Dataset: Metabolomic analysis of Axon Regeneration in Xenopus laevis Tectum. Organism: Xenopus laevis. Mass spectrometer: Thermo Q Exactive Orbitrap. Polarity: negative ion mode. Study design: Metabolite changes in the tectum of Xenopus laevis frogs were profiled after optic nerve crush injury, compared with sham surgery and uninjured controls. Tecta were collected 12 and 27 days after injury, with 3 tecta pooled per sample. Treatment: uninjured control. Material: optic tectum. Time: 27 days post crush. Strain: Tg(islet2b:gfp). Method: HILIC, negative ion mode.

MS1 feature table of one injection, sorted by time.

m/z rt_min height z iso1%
174.8642 3.40 3.3e3 - -
158.0716 3.40 3.0e3 - -
405.2049 3.40 2.9e3 - -
180.8780 3.41 5.3e3 - -
172.1176 3.41 4.9e3 - -
251.1151 3.41 3.8e3 - -
261.1440 3.41 3.7e3 - -
113.0008 3.41 2.8e3 - -
129.0547 3.41 2.3e3 - -
789.3856 3.41 2.2e3 - -
134.8597 3.43 4.7e3 - -
131.0353 3.43 4.2e3 - -
132.8462 3.43 3.0e3 - -
197.7695 3.43 2.5e3 - -
197.8449 3.43 2.0e3 - -
172.0566 3.45 7.9e3 - -
112.9680 3.45 5.2e3 - -
172.0967 3.45 3.2e3 - -
91.8757 3.45 2.9e3 - -
82.9706 3.47 4.5e4 - -
112.9824 3.47 2.1e4 - -
158.8701 3.47 1.2e4 - -
508.7238 3.48 2.1e3 - -
277.8214 3.50 2.5e3 - -
135.0038 3.52 8.2e3 - -
159.0067 3.52 2.6e3 - -
180.8991 3.54 5.8e4 - -
68.9944 3.54 5.2e4 - -
257.8195 3.54 4.4e4 - -
209.8335 3.54 4.0e4 - -
160.8428 3.54 3.9e4 - -
248.9607 3.54 3.9e4 - -
105.0182 3.54 3.2e4 - -
221.8523 3.54 2.5e4 - -
219.8553 3.54 2.4e4 - -
102.9557 3.54 2.4e4 - -
163.8388 3.54 2.1e4 - -
161.8417 3.54 2.1e4 - -
259.8166 3.54 1.8e4 - -
264.9349 3.54 1.2e4 - -
